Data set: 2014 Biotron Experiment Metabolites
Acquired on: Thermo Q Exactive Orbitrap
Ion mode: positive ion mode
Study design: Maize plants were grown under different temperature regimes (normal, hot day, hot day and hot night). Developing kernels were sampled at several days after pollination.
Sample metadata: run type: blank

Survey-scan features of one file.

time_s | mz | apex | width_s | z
533 | 89.0798 | 5.8e4 | 229 | -
533 | 122.5843 | 3.9e4 | 6 | -
533 | 122.5327 | 3.9e4 | 7 | -
533 | 91.0282 | 3.4e5 | 5 | -
533 | 81.5184 | 2.7e5 | 4 | -
533 | 90.0089 | 5.1e4 | 5 | -
534 | 167.5575 | 4.6e4 | 7 | -
534 | 102.0458 | 1.6e5 | 5 | -
534 | 90.5073 | 1.1e5 | 4 | -
534 | 91.0251 | 5.8e4 | 4 | -
534 | 127.0869 | 5.2e4 | 21 | -
534 | 122.5624 | 4.2e4 | 5 | -
534 | 89.0604 | 5.4e4 | 6 | -
535 | 102.0612 | 1.6e5 | 3 | -
535 | 208.1910 | 8.3e4 | 4 | -
535 | 104.5324 | 8.7e4 | 4 | -
535 | 142.0703 | 1.6e5 | 5 | -
535 | 180.1597 | 1.5e5 | 4 | -
535 | 111.0669 | 6.4e4 | 18 | -
535 | 90.0089 | 4.4e4 | 4 | -
536 | 107.0709 | 1.7e5 | 6 | -
536 | 82.0228 | 2.3e5 | 10 | -
536 | 212.1647 | 4.3e4 | 3 | -
537 | 252.1568 | 8.8e4 | 5 | -
537 | 111.0556 | 7.7e4 | 42 | -
537 | 160.5679 | 7.0e4 | 15 | -
537 | 122.5329 | 4.3e4 | 7 | -
537 | 140.0548 | 1.0e5 | 12 | -
537 | 112.5202 | 6.7e4 | 9 | -
537 | 260.0108 | 5.5e4 | 217 | -
538 | 94.5463 | 1.7e5 | 8 | -
538 | 188.1645 | 7.8e4 | 3 | -
538 | 109.9961 | 4.9e4 | 35 | -
538 | 70.0132 | 1.8e5 | 3 | -
538 | 99.0144 | 1.1e5 | 8 | -
538 | 210.1463 | 7.5e4 | 3 | -
538 | 83.0414 | 7.0e4 | 9 | -
538 | 108.5370 | 3.9e4 | 20 | -
539 | 83.0694 | 8.1e4 | 12 | -
539 | 111.0523 | 4.4e4 | 6 | -
539 | 110.0517 | 4.2e4 | 12 | -
539 | 171.1021 | 4.0e4 | 5 | -
539 | 202.1438 | 7.7e4 | 4 | -
539 | 83.0813 | 7.6e4 | 12 | -
539 | 217.1057 | 4.3e4 | 4 | -
539 | 199.9925 | 4.4e4 | 4 | -
540 | 208.1309 | 7.7e4 | 4 | -
540 | 88.5097 | 7.0e4 | 12 | -
540 | 245.1384 | 6.0e4 | 4 | -
540 | 83.0530 | 6.0e4 | 4 | -
540 | 171.5650 | 4.7e4 | 3 | -
540 | 115.0346 | 4.0e4 | 10 | -
541 | 122.5126 | 4.1e4 | 9 | -
542 | 70.0132 | 1.9e5 | 2 | -
542 | 94.5462 | 1.6e5 | 4 | -
542 | 91.0252 | 5.1e4 | 4 | -
542 | 90.0089 | 4.6e4 | 3 | -
543 | 99.0143 | 1.0e5 | 2 | -
543 | 271.1152 | 6.2e4 | 4 | -
543 | 122.5843 | 4.0e4 | 7 | -
543 | 262.1651 | 6.9e4 | 4 | -
543 | 253.1777 | 1.5e5 | 4 | -
543 | 245.0454 | 7.4e4 | 102 | -
543 | 90.0089 | 5.3e4 | 3 | -
544 | 217.1075 | 3.1e5 | 5 | 1
544 | 70.0132 | 1.8e5 | 2 | -
544 | 234.1338 | 6.5e4 | 4 | -
544 | 213.1849 | 5.4e4 | 5 | -
544 | 257.1360 | 5.0e4 | 4 | -
544 | 195.1748 | 4.4e4 | 6 | -
544 | 169.0575 | 1.3e5 | 4 | -
544 | 285.1309 | 5.3e4 | 10 | -
544 | 125.0456 | 4.2e4 | 3 | -
545 | 106.0293 | 1.1e5 | 104 | -
545 | 82.0228 | 2.3e5 | 8 | -
545 | 331.2093 | 1.1e5 | 7 | 1
545 | 132.0355 | 6.8e4 | 5 | -
545 | 133.5302 | 4.1e4 | 3 | -
545 | 206.1153 | 3.6e5 | 4 | 1
545 | 184.1335 | 2.2e5 | 4 | 1
545 | 192.9987 | 4.5e4 | 6 | -
546 | 229.1911 | 4.6e4 | 3 | -
546 | 94.5462 | 1.6e5 | 9 | -
546 | 196.0168 | 1.0e5 | 216 | -
546 | 179.0639 | 5.8e4 | 21 | -
547 | 91.0251 | 4.5e4 | 3 | -
547 | 91.0282 | 2.9e5 | 4 | -
547 | 83.5176 | 9.6e4 | 11 | -
548 | 99.0143 | 1.1e5 | 6 | -
548 | 153.0549 | 5.2e4 | 9 | -
548 | 309.2272 | 4.3e4 | 7 | -
548 | 194.1150 | 4.1e4 | 4 | -
548 | 142.0977 | 1.4e5 | 25 | -
548 | 164.9303 | 4.4e4 | 4 | -
548 | 102.0614 | 1.7e5 | 2 | -
548 | 122.5829 | 6.3e4 | 8 | -
548 | 91.0251 | 5.1e4 | 5 | -
549 | 111.0668 | 5.7e4 | 5 | -
549 | 70.0132 | 2.2e5 | 6 | -
549 | 129.1278 | 1.7e5 | 9 | -
549 | 102.0069 | 1.7e5 | 3 | -
549 | 83.0527 | 6.3e4 | 10 | -
550 | 83.0414 | 6.7e4 | 4 | -
550 | 207.1591 | 6.2e4 | 5 | -
550 | 122.5439 | 5.5e4 | 2 | -
550 | 229.1411 | 6.9e4 | 5 | -
550 | 221.6092 | 5.5e4 | 7 | -
550 | 337.1987 | 4.3e4 | 4 | -
550 | 345.2270 | 4.2e4 | 6 | -
551 | 90.5073 | 9.0e4 | 3 | -
551 | 112.5202 | 6.8e4 | 14 | -
551 | 83.5176 | 1.0e5 | 9 | -
551 | 90.0089 | 5.5e4 | 2 | -
551 | 117.0284 | 4.1e4 | 3 | -
552 | 102.0564 | 7.2e4 | 8 | -
552 | 102.0079 | 1.7e5 | 5 | -
552 | 102.0136 | 5.2e4 | 6 | -
553 | 102.0234 | 2.2e5 | 12 | -
553 | 122.5327 | 6.0e4 | 3 | -
553 | 110.0084 | 5.1e4 | 17 | -
553 | 145.1226 | 8.9e4 | 9 | -
553 | 102.0123 | 7.4e4 | 11 | -
553 | 153.5784 | 4.3e4 | 5 | -
554 | 120.0449 | 8.0e4 | 61 | -
554 | 139.1120 | 3.9e4 | 27 | -
554 | 111.0668 | 5.2e4 | 7 | -
554 | 209.0427 | 1.3e5 | 250 | -
554 | 201.1123 | 4.4e4 | 3 | -
554 | 91.0251 | 4.2e4 | 4 | -
555 | 99.0142 | 8.8e4 | 2 | -
555 | 90.0089 | 5.2e4 | 5 | -
555 | 251.1730 | 4.1e4 | 4 | -
555 | 199.9924 | 3.9e4 | 3 | -
555 | 102.0621 | 1.8e5 | 6 | -
556 | 163.0460 | 2.5e5 | 195 | -
556 | 127.0869 | 5.4e4 | 6 | -
556 | 122.5624 | 4.1e4 | 2 | -
556 | 329.1567 | 4.0e4 | 3 | -
556 | 70.0132 | 1.8e5 | 8 | -
556 | 94.5466 | 1.7e5 | 15 | -
556 | 90.5074 | 1.3e5 | 6 | -
556 | 212.0323 | 4.0e4 | 19 | -
556 | 111.0669 | 5.4e4 | 11 | -
556 | 162.0022 | 4.1e4 | 3 | -
557 | 112.5202 | 6.4e4 | 4 | -
557 | 124.0397 | 1.0e5 | 265 | -
557 | 165.0418 | 1.7e5 | 207 | -
557 | 263.1254 | 8.6e4 | 5 | -
557 | 91.0252 | 5.5e4 | 8 | -
557 | 323.9317 | 5.4e4 | 62 | -
557 | 264.1573 | 4.6e4 | 18 | -
558 | 82.0228 | 2.4e5 | 24 | -
558 | 122.5837 | 4.8e4 | 9 | -
558 | 177.1276 | 8.3e4 | 4 | -
559 | 269.1358 | 1.7e5 | 13 | -
559 | 99.0144 | 8.4e4 | 2 | -
559 | 83.0412 | 6.8e4 | 2 | -
559 | 102.0666 | 6.1e4 | 18 | -
560 | 103.0323 | 2.8e5 | 235 | -
560 | 127.1121 | 8.8e4 | 9 | -
560 | 155.0599 | 4.3e5 | 4 | 1
560 | 102.0457 | 1.6e5 | 6 | -
560 | 199.1306 | 1.3e5 | 4 | -
560 | 279.1567 | 7.4e4 | 27 | -
561 | 171.1023 | 4.2e4 | 3 | -
561 | 175.5731 | 2.3e5 | 4 | 2
561 | 112.5201 | 5.3e4 | 2 | -
561 | 177.1487 | 4.8e4 | 4 | -
561 | 268.0857 | 4.0e4 | 4 | -
562 | 208.1311 | 3.3e5 | 13 | 1
562 | 83.5175 | 7.6e4 | 3 | -
562 | 155.5616 | 6.2e4 | 4 | -
562 | 70.0132 | 1.9e5 | 6 | -
562 | 110.0331 | 4.4e4 | 6 | -
562 | 122.5625 | 4.3e4 | 6 | -
563 | 102.0613 | 1.9e5 | 4 | -
563 | 157.1225 | 5.5e4 | 7 | -
563 | 122.5439 | 6.4e4 | 6 | -
564 | 102.0078 | 1.9e5 | 2 | -
564 | 154.0135 | 1.3e5 | 110 | -
564 | 99.0144 | 9.5e4 | 12 | -
564 | 112.5202 | 6.2e4 | 3 | -
564 | 91.0251 | 4.8e4 | 2 | -
565 | 186.1489 | 2.0e5 | 14 | -
565 | 142.0977 | 1.4e5 | 107 | -
565 | 70.0132 | 2.0e5 | 1 | -
566 | 122.5126 | 4.8e4 | 8 | -
566 | 77.9993 | 4.7e4 | 5 | -
566 | 70.0132 | 1.6e5 | 6 | -
567 | 91.0251 | 5.1e4 | 4 | -
567 | 125.0456 | 4.2e4 | 9 | -
567 | 199.9924 | 3.9e4 | 6 | -
568 | 183.0782 | 7.6e4 | 4 | -
568 | 90.0088 | 5.4e4 | 1 | -
568 | 122.5327 | 4.9e4 | 3 | -
569 | 140.0109 | 3.4e5 | 366 | -
569 | 102.0456 | 1.6e5 | 5 | -
569 | 83.5176 | 1.0e5 | 21 | -
569 | 112.0397 | 4.9e4 | 17 | -
569 | 102.0189 | 4.2e4 | 2 | -
